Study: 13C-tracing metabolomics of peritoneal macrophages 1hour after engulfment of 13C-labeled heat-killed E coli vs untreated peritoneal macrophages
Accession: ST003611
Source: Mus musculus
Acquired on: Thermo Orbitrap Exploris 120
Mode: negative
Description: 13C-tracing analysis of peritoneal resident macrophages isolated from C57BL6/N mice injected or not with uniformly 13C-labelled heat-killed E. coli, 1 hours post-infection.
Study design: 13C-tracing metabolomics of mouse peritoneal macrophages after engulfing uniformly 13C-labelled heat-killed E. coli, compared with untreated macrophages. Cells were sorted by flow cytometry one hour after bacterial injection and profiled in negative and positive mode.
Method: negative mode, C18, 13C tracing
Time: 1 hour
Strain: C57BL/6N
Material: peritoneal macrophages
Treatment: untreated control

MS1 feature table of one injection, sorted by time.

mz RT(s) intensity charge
134.895 79 2.7e5 -
80.917 80 8.8e5 -
120.032 80 1.9e5 -
173.046 80 1.3e5 -
177.968 80 3.7e5 1
78.919 81 8.3e5 -
126.905 81 2.0e5 -
129.056 81 1.7e5 -
80.917 81 8.8e5 -
97.041 82 1.0e5 -
171.103 83 1.1e5 -
80.917 83 8.4e5 -
78.919 83 7.8e5 -
187.098 84 4.0e5 1
127.001 84 3.7e5 -
134.895 84 2.9e5 -
112.986 84 1.7e5 -
126.965 84 6.8e5 -
78.919 84 8.2e5 -
83.025 85 5.1e5 -
80.917 85 8.7e5 -
117.929 85 2.5e5 -
78.919 85 8.4e5 -
126.965 85 6.9e5 -
121.030 85 9.7e4 -
112.986 86 1.4e5 -
89.024 86 2.4e5 -
120.032 86 2.1e5 1
194.906 87 2.9e5 -
99.006 87 1.1e5 -
126.965 87 6.9e5 -
89.024 87 2.3e5 -
75.009 88 1.9e5 -
68.014 88 1.7e5 -
98.025 88 1.7e5 -
97.041 88 9.5e4 -
166.994 88 1.2e5 -
134.895 89 2.7e5 -
115.076 89 1.1e5 1
96.970 90 2.9e5 -
99.006 90 1.3e5 -
129.056 90 1.6e5 -
126.965 90 7.1e5 -
96.960 91 1.2e5 -
78.919 91 8.3e5 -
89.024 91 2.4e5 -
74.025 92 1.3e5 -
78.919 93 8.4e5 -
129.056 93 1.6e5 -
166.994 93 1.2e5 -
126.965 94 6.8e5 -
115.076 94 1.2e5 -
117.929 94 2.4e5 -
115.040 94 1.1e5 -
89.024 95 2.2e5 -
171.103 95 1.2e5 -
194.906 95 2.6e5 -
271.940 95 8.6e4 -
80.917 95 8.9e5 -
96.970 95 1.6e5 -
78.919 96 8.4e5 -
121.030 96 9.0e4 -
187.010 97 1.2e5 -
177.968 97 3.6e5 -
89.024 97 2.2e5 -
126.965 97 7.0e5 -
80.917 99 9.0e5 -
89.024 99 2.1e5 -
143.071 99 1.7e5 -
126.965 100 7.1e5 -
117.929 100 2.3e5 -
68.014 100 1.5e5 -
78.919 100 8.8e5 -
213.077 100 5.8e5 1
202.987 100 3.8e5 -
215.056 100 8.7e4 -
245.103 101 7.9e5 1
177.968 101 4.0e5 -
221.958 101 3.4e5 -
203.092 101 3.1e5 1
259.082 101 2.3e5 1
199.007 101 1.5e5 -
229.072 101 1.1e5 -
345.028 101 8.8e4 -
233.972 101 8.7e4 -
134.047 101 8.4e5 -
236.971 101 6.5e5 -
183.066 101 1.5e5 -
80.917 101 9.2e5 -
241.072 101 1.9e5 -
145.087 102 3.3e5 -
164.072 102 1.6e5 -
186.114 102 1.2e5 -
229.108 102 7.3e5 1
247.119 102 3.7e5 -
137.024 102 1.5e5 -
267.088 102 9.5e4 -
165.019 102 1.3e5 -
204.124 102 1.1e5 -
267.081 102 8.8e4 -
199.098 102 5.5e5 1
101.061 102 1.9e5 -
106.041 102 1.7e5 -
97.041 102 1.4e5 -
155.108 102 1.2e5 -
109.041 102 9.6e4 -
159.103 103 3.7e5 -
85.029 103 5.1e5 -
243.171 103 2.5e5 -
215.012 103 1.8e5 -
213.012 103 6.4e5 2
255.087 104 4.4e5 1
283.083 104 1.6e5 -
233.103 104 1.1e5 -
503.214 104 9.7e4 -
153.092 104 2.5e5 -
360.239 104 1.4e5 -
182.009 104 4.0e5 -
157.087 105 3.4e5 1
277.156 105 2.8e5 -
277.129 105 1.8e5 -
335.171 105 9.2e4 -
275.150 105 8.0e5 -
192.049 105 7.7e5 1
361.150 105 6.6e5 1
213.113 105 3.9e5 1
231.160 105 2.2e5 -
165.056 105 2.1e5 -
185.075 105 1.4e5 -
411.166 105 1.0e5 -
367.176 105 9.4e4 -
499.219 105 9.3e4 -
517.229 105 9.0e4 -
529.229 105 8.5e4 -
295.122 105 5.4e5 -
251.969 105 4.5e5 -
183.103 105 4.4e5 -
293.107 105 1.7e5 -
231.124 105 1.7e5 -
364.125 105 1.6e5 -
192.083 105 1.4e5 -
205.145 105 1.2e5 -
469.208 105 1.1e5 -
485.203 105 9.1e4 -
483.224 105 8.9e4 -
214.145 105 4.0e5 -
203.129 105 1.9e5 -
263.150 105 1.6e5 -
485.239 105 1.4e5 -
441.213 105 1.3e5 -
353.161 105 1.2e5 -
455.193 105 1.2e5 -
457.244 105 1.0e5 -
425.182 105 9.8e4 -
184.098 105 8.5e4 -
333.192 106 4.1e5 1
350.109 106 3.7e5 -
347.135 106 3.5e5 -
333.119 106 2.7e5 -
210.041 106 2.5e5 -
381.132 106 2.4e5 -
263.114 106 2.0e5 -
337.106 106 1.3e5 -
396.188 106 1.2e5 -
227.202 106 1.1e5 -
441.177 106 8.6e4 -
217.108 106 8.9e5 1
234.064 106 7.9e5 2
239.129 106 5.0e5 -
408.151 106 3.4e5 -
323.090 106 3.2e5 -
189.113 106 3.1e5 -
463.091 106 1.5e5 -
195.139 106 1.2e5 -
427.234 106 9.9e4 -
453.213 106 8.7e4 -
245.139 106 7.6e5 1
255.124 106 4.6e5 -
242.070 106 2.9e5 -
247.119 106 2.9e5 -
231.087 106 2.8e5 -
168.067 106 1.5e5 -
217.072 106 1.4e5 -
369.132 106 1.3e5 -
422.131 106 1.2e5 -
483.152 107 5.5e5 -
247.072 107 5.0e5 -
253.047 107 2.3e5 -
263.186 107 2.1e5 -
274.138 107 1.9e5 -
157.069 107 1.7e5 -
321.192 107 1.6e5 -
531.245 107 1.6e5 -
348.130 107 1.6e5 -
439.174 107 1.2e5 -
321.156 107 1.0e5 -
293.140 107 1.0e5 -
229.145 107 7.1e5 -
201.113 107 6.5e5 -
189.077 107 6.5e5 -
261.134 107 6.3e5 -
345.119 107 2.5e5 -
547.112 107 1.8e5 -
247.082 107 1.8e5 -
396.151 107 1.8e5 -
209.082 107 1.6e5 -
321.111 107 1.5e5 -
378.141 107 1.3e5 -
422.167 107 1.2e5 -
276.153 107 1.2e5 -
455.229 107 1.0e5 -
383.208 107 1.0e5 -
439.197 107 8.7e4 -
519.149 107 6.2e5 -
228.161 107 3.8e5 -
145.051 107 3.5e5 -
243.087 107 3.3e5 -
171.066 107 3.0e5 -
181.087 107 2.8e5 -
175.080 107 2.7e5 -
163.076 107 1.7e5 -
74.025 107 1.4e5 -
97.029 107 1.0e5 -
276.117 107 1.0e5 -
115.076 107 8.1e5 -
199.098 107 5.0e5 -
391.197 107 4.4e5 -
511.183 107 3.0e5 -
379.153 107 2.1e5 -
391.234 107 2.0e5 -
261.171 107 1.9e5 -
466.193 107 1.6e5 -
294.065 107 1.4e5 -
339.181 107 1.4e5 -
141.092 107 1.3e5 -
355.213 107 1.0e5 -
237.113 107 9.4e4 -
343.176 108 7.9e5 1
305.124 108 7.7e5 -
195.103 108 6.0e5 -
225.113 108 6.0e5 -
392.156 108 5.6e5 -
359.135 108 5.6e5 -
365.137 108 4.8e5 1
447.224 108 4.7e5 -
303.109 108 4.7e5 -
271.155 108 4.3e5 -
301.041 108 2.7e5 -
285.098 108 2.3e5 -
268.983 108 2.2e5 -
311.113 108 1.8e5 -
391.161 108 1.7e5 -
93.001 108 1.6e5 -
309.093 108 1.3e5 -
404.164 108 9.0e4 -
114.934 108 4.0e5 -
262.096 108 3.5e5 -
300.044 108 3.2e5 -
167.071 108 2.6e5 -
406.172 108 2.3e5 -
380.051 108 1.9e5 -
169.051 108 1.8e5 -
464.214 108 1.8e5 -
450.162 108 1.7e5 -
461.112 108 1.3e5 -
377.182 108 9.3e5 1
89.024 108 4.5e5 -
315.109 108 3.3e5 -
307.095 108 3.3e5 -
498.289 108 3.0e5 -
293.080 108 2.4e5 -
267.073 108 2.0e5 -
199.061 108 1.5e5 -
334.115 108 1.4e5 -
349.106 108 1.3e5 -
113.024 108 1.3e5 -
320.099 108 1.3e5 -
96.960 108 1.2e5 -
450.198 108 5.4e5 1
286.083 108 5.0e5 -
197.082 108 4.4e5 -
269.103 108 4.2e5 -
406.136 108 3.3e5 -
276.054 108 2.3e5 -
380.156 108 1.8e5 -
160.038 108 1.2e5 -
393.132 108 1.1e5 -
394.172 108 1.1e5 -
319.176 109 6.7e5 1
227.093 109 6.3e5 -
329.124 109 6.2e5 -
302.073 109 5.5e5 -
362.970 109 5.0e5 -
249.153 109 4.9e5 -
423.179 109 4.4e5 1
273.171 109 3.4e5 -
353.137 109 3.3e5 -
505.138 109 2.8e5 -
291.145 109 2.4e5 -
332.180 109 2.2e5 -
307.140 109 2.0e5 -
353.032 109 1.8e5 -
436.183 109 1.6e5 -
402.221 109 1.3e5 -
337.178 109 1.2e5 -
293.124 109 1.1e5 -
423.143 109 1.1e5 -
381.048 109 9.3e4 -
221.067 109 8.9e5 -
277.051 109 8.7e5 -
155.071 109 7.8e5 -
300.098 109 7.8e5 1
339.003 109 6.1e5 -
318.980 109 4.7e5 -
389.145 109 3.5e5 -
379.117 109 2.8e5 -
111.045 109 2.1e5 -
321.081 109 1.9e5 -
177.092 109 1.7e5 -
433.172 109 1.7e5 -
447.260 109 1.6e5 -
327.109 109 1.5e5 -
437.158 109 1.4e5 -
445.172 109 1.4e5 -
242.148 109 1.3e5 -
461.076 109 1.0e5 -
199.134 109 9.2e5 1
228.161 109 6.1e5 -
113.061 109 4.3e5 -
461.203 109 2.6e5 -
325.148 109 2.4e5 -
464.177 109 2.0e5 -
153.056 109 1.9e5 -
375.130 109 1.7e5 -
377.022 109 1.6e5 -
407.192 109 1.6e5 -
313.148 109 1.4e5 -
187.061 109 1.3e5 -
269.176 109 1.2e5 -
349.150 109 1.2e5 -
135.045 110 2.3e5 -
563.180 110 2.0e5 -
421.208 110 2.0e5 -
297.098 110 1.9e5 -
193.087 110 1.7e5 -
281.088 110 1.4e5 -
271.082 110 1.2e5 -
241.145 110 8.8e5 -
445.245 110 8.1e5 1
403.161 110 3.5e5 -
459.187 110 2.2e5 -
481.221 110 2.1e5 -
371.135 110 1.9e5 -
276.058 110 1.8e5 -
411.179 110 1.5e5 -
275.114 110 9.5e5 -
283.119 110 9.3e5 1
401.182 110 8.3e5 -
445.208 110 5.1e5 -
433.208 110 4.8e5 -
389.218 110 4.1e5 -
261.098 110 3.7e5 -
447.134 110 3.5e5 -
508.240 110 2.5e5 -
438.198 110 2.2e5 -
73.029 110 2.0e5 -
377.218 110 1.7e5 -
496.240 110 1.2e5 -
231.160 110 1.2e5 -
242.074 110 1.0e5 -
357.156 110 9.4e5 1
285.134 110 8.4e5 1
267.124 110 6.1e5 -
247.155 110 5.4e5 -
146.025 110 3.9e5 -
353.161 110 3.2e5 -
596.220 110 3.0e5 -
633.150 110 2.7e5 -
321.156 110 2.6e5 -
195.066 110 2.5e5 -
151.076 110 2.4e5 -
349.187 110 2.1e5 -
71.014 110 1.8e5 -
189.077 110 1.8e5 -
281.122 110 1.8e5 -
339.164 110 1.7e5 -
491.250 110 1.5e5 -
522.219 110 1.5e5 -
773.309 110 1.5e5 -
435.224 110 1.4e5 -
478.193 110 1.3e5 -
293.161 110 1.2e5 -
452.214 110 1.1e5 -
392.120 110 1.1e5 -
641.090 110 9.2e4 -
295.119 111 8.5e5 1
99.045 111 8.4e5 -
412.967 111 7.1e5 -
129.092 111 7.1e5 -
368.977 111 5.1e5 -
